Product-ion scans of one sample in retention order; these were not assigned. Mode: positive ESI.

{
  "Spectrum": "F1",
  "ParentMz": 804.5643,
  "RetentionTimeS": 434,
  "m_z": [105.031,118.095,133.084,153.089,208.955,211.093,213.132,229.066,234.180,295.018,309.191,309.227,321.110,337.100,450.300,463.260,485.932,519.744,529.310,715.570,741.407,744.534,785.537,787.570,788.589,801.465,801.481,801.498],
  "intensity": [658,579,579,553,500,579,579,553,500,526,684,500,658,1000,579,632,632,605,605,526,526,579,553,790,790,526,553,737]
}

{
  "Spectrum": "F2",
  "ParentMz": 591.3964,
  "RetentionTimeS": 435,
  "m_z": [97.024,107.045,109.100,110.102,125.130,130.071,135.113,137.128,145.101,149.131,157.102,164.111,174.129,182.110,223.165,245.065,337.103,354.720,411.359,412.363,413.363,429.368,430.371,431.371,441.497,550.276,582.259,589.419],
  "intensity": [17,32,55,18,17,18,20,22,19,38,20,18,20,18,18,19,30,20,1000,344,86,116,60,27,19,20,21,56]
}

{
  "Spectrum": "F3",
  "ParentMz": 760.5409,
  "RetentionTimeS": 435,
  "m_z": [97.098,105.029,133.080,159.077,177.109,215.125,221.132,228.135,241.242,251.159,265.165,280.007,291.131,329.301,337.102,416.074,429.090,435.821,443.266,445.239,448.286,449.305,467.304,478.959,743.553,744.553,744.564,757.494],
  "intensity": [275,300,288,250,275,350,263,263,275,338,300,263,338,513,250,300,300,288,288,487,263,450,275,250,1000,525,513,400]
}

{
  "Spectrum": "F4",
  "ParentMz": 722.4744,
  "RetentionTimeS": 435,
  "m_z": [135.105,151.107,177.088,197.048,199.147,228.132,241.193,247.164,295.233,353.851,365.122,381.108,381.264,400.197,411.358,433.289,439.311,555.010,565.381,581.219,626.381,647.894,670.275,701.519,702.539,718.557,719.558,720.561],
  "intensity": [259,306,329,259,259,259,294,259,247,271,271,753,471,271,412,259,247,306,247,294,247,388,282,541,271,1000,624,741]
}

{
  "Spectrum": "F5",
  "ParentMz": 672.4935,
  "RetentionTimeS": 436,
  "m_z": [105.033,109.102,133.084,134.087,161.117,163.074,175.091,177.111,177.143,178.112,221.138,265.161,283.166,285.278,309.187,327.202,329.302,330.307,353.215,365.129,371.235,373.333,441.269,459.279,460.282,655.496,656.500,657.508],
  "intensity": [33,33,203,55,66,56,43,252,41,43,155,58,48,175,58,41,192,36,51,69,38,44,43,109,52,1000,385,64]
}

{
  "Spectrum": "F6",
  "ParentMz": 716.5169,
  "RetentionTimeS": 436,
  "m_z": [111.044,124.050,127.151,133.083,139.151,149.098,165.080,171.104,177.066,177.109,213.108,221.139,265.157,283.176,285.273,322.001,328.189,329.301,337.106,338.109,377.190,415.251,479.385,564.365,670.295,699.331,699.522,700.528],
  "intensity": [84,84,92,248,92,88,88,92,84,92,99,92,168,92,137,99,88,115,183,137,126,92,115,88,92,92,1000,317]
}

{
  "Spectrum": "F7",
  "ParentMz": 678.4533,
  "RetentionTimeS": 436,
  "m_z": [139.111,190.116,227.124,235.151,245.152,261.124,265.107,277.216,312.835,316.128,337.101,338.105,339.106,363.892,365.134,365.274,366.138,367.138,419.340,421.342,422.224,432.350,618.766,633.441,657.501,674.529,675.163,675.533],
  "intensity": [21,25,24,23,24,26,19,19,21,21,579,274,25,23,1000,20,263,31,20,22,25,21,26,23,27,30,25,78]
}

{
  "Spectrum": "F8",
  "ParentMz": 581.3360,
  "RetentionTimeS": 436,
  "m_z": [96.052,103.040,105.033,107.087,129.066,137.104,163.104,164.083,177.109,181.078,240.085,266.170,267.163,268.160,269.195,273.182,280.909,285.271,295.192,323.984,328.181,346.115,365.126,371.224,407.340,408.251,514.788,521.349],
  "intensity": [376,312,299,260,337,312,247,247,260,247,299,299,532,260,299,273,286,260,1000,273,260,324,337,558,260,273,273,273]
}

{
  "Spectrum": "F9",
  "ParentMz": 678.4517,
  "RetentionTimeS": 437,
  "m_z": [134.999,157.117,163.074,195.080,243.102,245.217,250.796,262.114,313.274,318.163,337.102,337.200,338.107,339.111,343.159,363.289,365.134,366.137,367.140,369.221,421.154,423.368,425.281,448.261,543.168,613.412,640.479,676.530],
  "intensity": [27,25,21,27,31,22,23,21,23,22,677,20,150,32,22,20,1000,231,50,23,23,21,21,20,23,20,20,25]
}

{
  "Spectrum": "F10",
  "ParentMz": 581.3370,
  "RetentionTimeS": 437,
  "m_z": [95.049,118.948,133.083,139.153,154.094,161.122,176.134,195.135,195.205,198.118,201.003,202.019,205.122,267.151,267.176,270.279,283.174,285.273,287.165,306.154,309.185,341.275,365.145,371.222,487.288,567.444,568.448,579.388],
  "intensity": [119,114,189,119,135,157,173,124,119,119,114,119,141,114,114,114,114,124,119,135,124,114,114,216,146,1000,243,119]
}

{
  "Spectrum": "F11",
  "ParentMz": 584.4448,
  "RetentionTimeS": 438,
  "m_z": [117.090,133.084,147.116,177.109,178.113,221.136,241.256,265.162,285.278,286.279,295.181,309.188,327.204,329.302,353.216,371.224,372.232,373.326,417.352,435.362,480.390,523.419,567.446,567.508,568.446,569.448,581.367,582.365],
  "intensity": [57,113,32,137,29,76,51,31,99,46,47,30,41,150,53,203,31,37,38,83,50,54,1000,47,281,79,150,141]
}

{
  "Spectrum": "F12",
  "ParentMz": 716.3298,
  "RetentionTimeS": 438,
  "m_z": [105.032,106.036,111.042,123.042,124.045,177.089,178.093,183.101,201.112,377.195,378.198,379.198,505.243,506.243,523.254,577.299,578.305,699.335,700.341],
  "intensity": [290,22,65,59,10,1000,125,10,11,480,112,17,65,14,14,112,28,30,22]
}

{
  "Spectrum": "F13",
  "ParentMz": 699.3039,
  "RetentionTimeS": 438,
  "m_z": [105.032,106.036,111.043,112.046,123.043,124.047,177.089,178.092,179.093,201.107,377.194,378.197,379.200,505.241,506.245,577.300,578.303,579.310],
  "intensity": [246,18,37,10,44,11,1000,116,16,14,609,178,34,50,26,130,40,19]
}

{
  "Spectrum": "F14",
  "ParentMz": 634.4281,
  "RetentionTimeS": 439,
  "m_z": [142.115,157.095,172.042,233.153,235.893,284.282,293.125,305.219,308.678,315.216,323.233,337.110,369.137,411.322,431.391,437.354,451.136,461.358,463.247,472.294,475.120,537.367,585.059,630.495,631.429,631.523,632.504],
  "intensity": [541,676,541,595,568,541,513,730,568,568,595,1000,541,621,513,568,513,757,595,568,568,459,595,405,730,487,432]
}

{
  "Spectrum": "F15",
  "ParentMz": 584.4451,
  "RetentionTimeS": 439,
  "m_z": [111.115,117.085,133.087,177.108,221.137,222.140,239.154,241.258,265.159,285.277,286.277,309.196,310.195,327.197,329.303,330.308,371.226,372.233,435.360,523.420,524.412,552.390,567.446,568.447,569.452,570.460,581.361,582.368],
  "intensity": [56,33,221,84,93,43,44,40,59,125,105,49,44,64,202,40,153,68,43,59,41,36,1000,349,68,40,317,220]
}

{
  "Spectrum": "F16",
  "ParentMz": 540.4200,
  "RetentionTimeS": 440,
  "m_z": [113.130,133.083,177.112,178.112,197.226,221.133,223.144,239.150,241.251,265.165,283.174,285.277,286.284,309.185,327.200,329.304,330.306,392.341,435.363,479.395,480.390,498.489,507.493,521.386,523.357,523.418,524.419,525.422],
  "intensity": [30,80,62,18,23,55,19,20,35,34,26,84,30,16,141,120,26,20,25,20,17,16,14,14,19,1000,214,79]
}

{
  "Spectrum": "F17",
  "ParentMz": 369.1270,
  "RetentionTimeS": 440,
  "m_z": [95.046,105.032,143.031,147.029,160.988,177.091,191.135,197.014,203.017,216.024,216.053,220.051,233.080,257.069,258.074,274.179,275.080,276.098,281.099,308.109,349.269,353.287,355.057,361.090,362.085,366.134,367.140,367.283],
  "intensity": [265,1000,265,277,229,615,253,229,313,277,241,229,313,639,229,265,675,313,229,265,410,241,265,241,470,615,988,241]
}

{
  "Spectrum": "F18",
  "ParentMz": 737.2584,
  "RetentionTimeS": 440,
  "m_z": [143.105,183.112,266.037,279.183,282.130,320.103,347.218,369.137,370.150,388.221,421.229,576.326,579.399,680.402,721.336,733.482,733.531,734.450,734.507,735.491],
  "intensity": [320,307,267,253,253,280,280,307,373,293,240,253,253,253,347,253,213,387,253,1000]
}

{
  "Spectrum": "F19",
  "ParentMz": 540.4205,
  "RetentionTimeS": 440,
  "m_z": [117.089,131.067,133.085,134.088,177.110,195.120,197.225,221.137,239.152,241.248,265.162,283.170,285.277,286.278,309.188,327.200,328.200,329.303,330.308,369.143,373.328,435.362,479.391,498.500,523.417,524.422,524.508,525.421],
  "intensity": [16,15,161,26,126,13,34,68,20,36,34,32,106,21,53,155,41,53,19,15,15,26,16,15,1000,279,15,60]
}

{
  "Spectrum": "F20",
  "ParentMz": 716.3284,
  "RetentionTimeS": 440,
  "m_z": [105.032,111.042,123.042,127.048,129.053,177.089,178.093,179.103,183.099,201.109,255.160,305.125,315.283,340.226,377.194,377.253,378.200,410.351,505.239,506.240,523.251,577.295,578.304,579.300,596.391,699.335,700.340,701.343],
  "intensity": [261,61,98,20,21,1000,88,23,22,36,21,20,19,22,483,28,127,23,45,24,37,198,55,25,21,30,57,24]
}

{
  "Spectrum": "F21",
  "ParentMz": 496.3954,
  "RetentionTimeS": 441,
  "m_z": [97.103,111.117,117.089,133.085,134.086,141.160,177.109,195.123,221.134,231.078,239.149,241.250,265.164,283.173,285.164,285.276,287.158,329.305,330.308,357.214,383.250,391.343,431.344,435.362,479.392,480.394,481.395,493.345],
  "intensity": [23,21,27,111,35,20,123,42,54,22,58,57,27,235,22,84,23,72,25,22,27,25,24,45,1000,342,51,27]
}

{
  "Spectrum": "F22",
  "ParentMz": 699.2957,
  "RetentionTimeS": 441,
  "m_z": [105.032,106.040,111.044,129.055,129.071,135.045,142.112,163.072,177.089,178.091,180.101,209.119,227.130,243.232,256.165,276.912,320.085,343.155,343.195,377.192,378.196,410.258,413.276,425.240,577.308,578.302,591.410,662.448],
  "intensity": [165,64,88,82,82,67,76,122,1000,131,64,70,70,67,91,73,73,98,70,713,219,64,67,64,85,104,82,67]
}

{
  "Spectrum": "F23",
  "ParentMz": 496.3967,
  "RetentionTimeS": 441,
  "m_z": [111.117,117.087,125.131,133.085,134.088,161.116,177.110,178.112,195.120,197.228,221.137,239.148,241.249,242.252,265.161,283.173,284.175,285.276,286.279,329.302,330.307,391.337,435.366,436.371,479.392,480.395,481.396,482.404],
  "intensity": [11,11,18,127,15,18,116,13,20,32,35,17,16,12,11,220,15,111,30,53,15,14,21,16,1000,287,71,12]
}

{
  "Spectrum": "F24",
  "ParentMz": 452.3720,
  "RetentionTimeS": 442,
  "m_z": [105.031,111.115,120.094,125.097,133.085,177.110,197.225,217.065,221.137,239.146,240.149,241.251,285.275,286.278,329.304,330.339,347.312,356.718,389.836,391.346,395.368,407.356,413.181,413.372,435.302,435.366,436.368,437.372],
  "intensity": [27,25,26,27,155,102,50,26,33,374,51,34,75,52,32,26,31,26,28,28,41,33,35,27,28,1000,226,73]
}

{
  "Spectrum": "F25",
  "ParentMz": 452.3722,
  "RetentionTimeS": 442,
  "m_z": [113.134,127.144,133.084,134.089,151.092,177.111,197.224,212.030,221.137,239.146,240.151,241.075,241.151,241.256,285.277,286.277,327.116,329.303,330.305,331.306,391.343,407.339,413.372,415.251,435.366,436.370,437.375,438.369],
  "intensity": [12,15,117,10,17,88,29,11,31,289,57,12,16,13,65,26,13,26,16,17,14,22,19,12,1000,231,42,21]
}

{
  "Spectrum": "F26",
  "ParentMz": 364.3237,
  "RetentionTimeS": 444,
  "m_z": [97.103,105.033,107.070,127.141,133.085,134.085,149.023,151.095,152.102,153.089,155.178,163.072,164.070,165.081,243.099,260.260,285.274,303.287,333.203,347.312,348.315,349.316,355.229,357.203,361.291],
  "intensity": [51,48,112,56,277,56,48,1000,58,69,71,38,66,94,107,48,127,48,56,693,74,109,63,48,51]
}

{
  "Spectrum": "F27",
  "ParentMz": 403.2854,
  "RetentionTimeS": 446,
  "m_z": [101.061,105.029,171.136,172.140,183.101,193.912,209.151,241.193,275.273,285.228,310.266,339.229,365.135,381.135,385.292,387.203,392.746],
  "intensity": [68,52,1000,256,68,55,71,55,106,55,57,68,35,55,52,55,55]
}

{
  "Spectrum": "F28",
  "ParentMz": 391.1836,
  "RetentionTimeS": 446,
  "m_z": [133.081,149.020,152.061,153.065,157.002,175.018,176.018,193.030,215.025,220.107,230.981,233.032,233.074,234.037,251.045,251.881,252.048,253.047,258.116,269.064,330.161,331.181,351.201,377.323],
  "intensity": [29,40,143,43,29,68,47,29,21,29,35,71,38,30,1000,30,134,29,36,29,38,29,29,20]
}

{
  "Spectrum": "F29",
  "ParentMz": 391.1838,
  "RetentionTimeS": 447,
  "m_z": [149.037,151.100,152.059,153.066,157.099,168.051,169.063,175.010,195.114,215.025,216.023,251.004,251.045,252.047,253.048,269.059,272.070,279.089,325.202,329.006,337.068,343.656,355.199,355.251,359.954,375.335,377.320,389.287],
  "intensity": [35,28,106,94,35,41,45,29,25,48,28,38,1000,128,35,48,29,32,35,29,30,42,25,42,28,28,29,33]
}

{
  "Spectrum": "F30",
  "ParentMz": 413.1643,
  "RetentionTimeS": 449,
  "m_z": [129.946,141.987,163.003,165.121,177.089,177.164,191.140,216.029,235.033,242.200,249.140,273.027,274.033,274.219,292.047,293.953,311.195,323.230,338.285,350.989,355.922,376.334,377.202,379.317,385.995,387.187,411.318,411.363],
  "intensity": [180,137,165,201,317,165,158,180,158,137,173,1000,425,165,223,144,151,158,158,144,173,165,137,151,151,151,137,288]
}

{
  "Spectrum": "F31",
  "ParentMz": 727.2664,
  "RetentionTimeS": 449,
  "m_z": [105.068,132.079,133.090,149.057,211.061,221.153,233.107,252.053,252.146,267.228,271.116,316.117,325.192,327.271,330.126,337.102,338.000,338.105,339.106,340.659,383.258,413.194,440.198,549.469,561.304,595.365,675.510,691.477],
  "intensity": [34,32,26,30,22,24,26,41,27,25,22,24,25,24,26,1000,24,226,103,28,22,26,24,26,26,31,26,24]
}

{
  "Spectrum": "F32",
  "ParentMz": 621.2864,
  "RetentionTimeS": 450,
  "m_z": [102.065,133.015,133.090,166.979,177.090,178.097,227.178,233.080,243.207,251.919,252.127,259.203,260.161,295.188,337.058,359.133,380.189,385.343,411.356,417.188,441.342,548.812,559.290,569.198,585.391,618.286,618.443,618.786],
  "intensity": [549,392,549,372,843,412,392,823,412,490,392,372,568,686,372,451,372,470,549,510,392,392,412,412,549,412,1000,529]
}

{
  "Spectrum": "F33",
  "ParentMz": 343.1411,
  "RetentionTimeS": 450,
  "m_z": [101.055,105.033,106.037,132.088,141.097,145.057,162.944,163.073,164.077,216.076,225.144,255.198,293.210,293.694,298.923,311.219,311.886,333.167,341.187,341.263],
  "intensity": [77,366,125,57,57,74,65,1000,217,74,60,62,62,60,74,57,74,60,57,54]
}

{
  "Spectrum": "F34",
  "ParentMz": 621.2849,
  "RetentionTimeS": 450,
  "m_z": [105.032,111.044,137.137,177.098,204.101,223.156,227.064,233.077,255.170,257.073,281.263,309.268,337.101,346.230,349.214,360.321,377.196,378.199,396.233,416.268,448.311,587.471,614.323,617.785,618.298,618.431,618.776,619.253],
  "intensity": [834,717,383,350,383,400,367,417,350,383,367,367,367,467,383,367,1000,533,367,400,383,367,450,700,934,450,433,383]
}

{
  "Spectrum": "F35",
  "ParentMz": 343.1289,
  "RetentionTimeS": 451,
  "m_z": [105.031,121.922,147.066,163.073,164.076,165.076,204.064,212.891,219.209,239.048,248.980,277.200,320.775,327.069,327.263],
  "intensity": [297,64,42,1000,123,45,45,40,51,42,53,47,57,40,40]
}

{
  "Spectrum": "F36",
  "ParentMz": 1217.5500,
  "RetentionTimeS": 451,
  "m_z": [106.040,201.110,202.113,223.108,231.153,238.149,265.133,297.183,337.105,378.186,425.219,441.202,443.224,495.270,502.390,601.280,603.305,623.337,723.350,823.428,843.443,945.461,983.468,999.501,1212.645,1214.636,1214.699,1215.662],
  "intensity": [423,481,462,538,519,442,404,481,596,442,538,635,462,596,442,462,404,423,404,654,404,673,423,635,615,711,404,1000]
}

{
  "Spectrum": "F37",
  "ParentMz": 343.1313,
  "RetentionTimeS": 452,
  "m_z": [84.928,98.977,105.032,107.041,163.074,164.078,175.143,233.040,248.137,250.224,253.252,257.069,299.687,327.064],
  "intensity": [65,62,383,76,1000,103,60,54,57,54,52,54,71,54]
}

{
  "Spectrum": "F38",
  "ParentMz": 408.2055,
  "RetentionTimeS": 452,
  "m_z": [97.099,117.058,142.089,152.061,153.069,171.114,175.011,179.064,184.082,191.176,215.023,233.035,240.150,251.044,252.047,253.052,258.253,269.059,269.231,276.092,297.241,328.181,341.000,343.199,390.229,391.200,392.219],
  "intensity": [46,57,40,111,69,46,50,52,46,42,50,105,50,1000,147,46,44,73,44,46,61,44,48,50,55,105,63]
}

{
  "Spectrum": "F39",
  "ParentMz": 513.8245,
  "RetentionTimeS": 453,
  "m_z": [121.100,125.137,133.088,153.066,167.156,177.090,211.132,238.149,241.097,309.277,310.279,311.288,364.256,380.965,393.215,480.844,481.346,490.866,497.398,499.222,502.856,503.354,505.332,505.833,506.334,506.847,511.370,511.872],
  "intensity": [78,99,78,92,85,233,163,95,81,1000,191,81,81,85,102,117,240,99,81,145,254,297,463,180,198,117,314,385]
}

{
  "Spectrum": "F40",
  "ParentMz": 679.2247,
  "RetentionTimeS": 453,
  "m_z": [129.062,211.168,215.203,294.359,303.177,312.205,333.210,337.065,337.103,338.106,339.109,346.204,365.134,366.139,367.140,368.713,369.118,369.324,385.214,391.203,437.362,449.335,559.859,631.448,676.422,677.338,677.410,677.447],
  "intensity": [24,24,22,20,23,27,22,24,629,178,39,23,1000,257,60,26,22,22,22,28,21,25,33,29,22,27,29,30]
}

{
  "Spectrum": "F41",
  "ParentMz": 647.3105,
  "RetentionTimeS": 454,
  "m_z": [93.067,105.070,108.085,119.087,131.048,195.119,213.181,237.076,248.112,259.088,261.103,301.048,305.129,312.216,323.248,325.317,337.101,338.099,347.240,348.850,353.077,365.135,387.222,499.307,527.392,528.388,543.402,567.390],
  "intensity": [60,66,58,79,60,77,66,58,63,63,68,58,60,58,60,63,1000,137,58,66,58,88,68,60,260,74,63,93]
}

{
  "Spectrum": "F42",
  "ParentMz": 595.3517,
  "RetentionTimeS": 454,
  "m_z": [141.108,177.098,180.111,210.115,215.124,247.123,255.122,262.098,272.198,279.119,279.158,283.196,287.246,298.250,311.247,311.928,315.947,330.935,342.269,365.138,413.361,416.056,577.405],
  "intensity": [827,724,655,862,724,689,1000,655,793,793,483,724,862,724,689,724,724,724,724,517,724,724,1000]
}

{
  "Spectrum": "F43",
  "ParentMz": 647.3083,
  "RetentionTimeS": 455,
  "m_z": [124.074,151.035,152.096,161.130,177.108,195.063,199.121,215.054,237.056,261.109,264.082,265.100,269.110,305.136,321.217,331.192,337.103,338.105,363.873,416.260,469.335,527.389,528.404,567.442,568.382,611.390,645.321,645.474],
  "intensity": [65,58,50,48,63,50,50,56,52,48,52,73,48,52,69,58,1000,145,56,48,50,177,93,73,60,52,69,73]
}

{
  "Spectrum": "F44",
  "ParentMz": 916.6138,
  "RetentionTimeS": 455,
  "m_z": [105.070,175.984,229.917,236.962,237.971,238.958,247.933,250.910,309.275,310.284,311.279,319.936,321.928,327.127,330.958,339.939,359.947,433.940,452.926,453.948,454.933,523.951,543.965,563.950,565.959,677.975,789.986,900.648],
  "intensity": [120,97,163,100,109,97,120,229,1000,218,129,155,92,86,92,97,97,178,89,192,120,86,166,120,387,398,430,163]
}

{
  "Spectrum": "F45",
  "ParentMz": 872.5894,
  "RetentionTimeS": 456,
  "m_z": [121.102,133.083,135.116,142.077,177.109,228.128,272.030,281.276,298.982,309.276,310.279,311.282,331.210,370.238,383.324,418.197,477.337,485.345,541.362,595.314,631.496,737.395,759.631,778.526,791.460,855.615,856.610,857.609],
  "intensity": [59,193,73,75,61,61,70,67,61,1000,293,168,59,67,59,67,59,61,84,61,59,61,61,61,73,67,64,59]
}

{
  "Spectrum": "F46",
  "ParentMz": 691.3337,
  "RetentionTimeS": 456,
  "m_z": [98.070,121.098,131.002,132.010,133.093,135.079,193.052,239.084,265.100,294.202,337.103,347.192,352.178,353.223,371.072,377.190,395.320,411.350,442.772,485.301,527.386,571.420,572.414,573.420,591.434,604.424,621.345,645.477],
  "intensity": [292,333,306,292,347,375,306,611,597,333,361,333,319,306,319,347,306,319,319,333,347,1000,556,542,403,319,347,306]
}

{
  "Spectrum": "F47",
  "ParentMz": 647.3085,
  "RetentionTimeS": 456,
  "m_z": [124.988,133.081,177.048,186.958,188.101,195.096,221.134,233.025,261.115,265.158,291.195,327.224,335.177,337.103,338.103,357.229,442.383,465.320,469.740,500.449,516.322,521.145,527.390,543.413,558.176,567.446,584.314,620.889],
  "intensity": [73,69,69,79,76,66,135,69,125,89,73,69,73,1000,149,79,79,76,73,76,76,69,112,69,69,122,89,76]
}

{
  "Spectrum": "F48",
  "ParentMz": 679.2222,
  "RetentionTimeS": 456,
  "m_z": [121.065,189.120,201.132,233.071,250.154,284.201,289.183,322.148,337.102,337.152,338.107,339.106,339.687,361.253,364.993,365.132,366.137,367.137,379.232,395.233,414.182,475.328,495.799,591.405,606.356,641.476,658.452,677.484],
  "intensity": [31,22,23,25,28,27,22,21,462,21,132,48,21,21,26,1000,168,55,21,31,25,24,31,22,22,21,21,22]
}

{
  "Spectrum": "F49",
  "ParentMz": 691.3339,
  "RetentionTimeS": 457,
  "m_z": [107.087,149.059,160.948,193.119,217.188,239.082,240.085,261.105,265.105,289.139,293.170,297.955,313.162,328.143,348.271,349.277,353.077,381.116,403.724,413.280,471.351,571.415,572.426,573.420,603.178,603.305,651.536,675.381],
  "intensity": [190,158,139,183,139,171,139,196,146,165,139,152,152,158,139,171,146,171,165,165,146,1000,576,146,158,228,202,146]
}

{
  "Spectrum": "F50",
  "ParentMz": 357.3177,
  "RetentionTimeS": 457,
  "m_z": [105.032,135.113,137.130,139.112,139.145,143.105,149.132,150.134,153.126,163.073,163.147,167.143,173.985,177.164,181.155,199.166,209.187,213.183,219.208,221.224,251.236,279.266,303.300,304.304,321.313,322.320,341.114,355.283],
  "intensity": [289,68,66,78,53,127,55,62,113,1000,121,72,55,101,78,55,80,62,60,60,74,53,211,94,209,64,55,105]
}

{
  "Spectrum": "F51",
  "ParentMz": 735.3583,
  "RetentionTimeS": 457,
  "m_z": [156.129,195.060,200.110,217.194,225.106,239.091,243.111,253.059,287.149,309.811,331.180,336.853,391.276,397.247,409.248,435.302,437.244,459.285,474.297,493.345,572.421,615.444,616.446,633.445,634.456,635.452,636.459,733.488],
  "intensity": [281,250,229,292,219,271,281,229,250,240,396,219,333,229,250,448,219,229,229,260,385,979,1000,292,479,937,427,354]
}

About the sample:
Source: Homo sapiens
MS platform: maXis
Material: skin swab
Study: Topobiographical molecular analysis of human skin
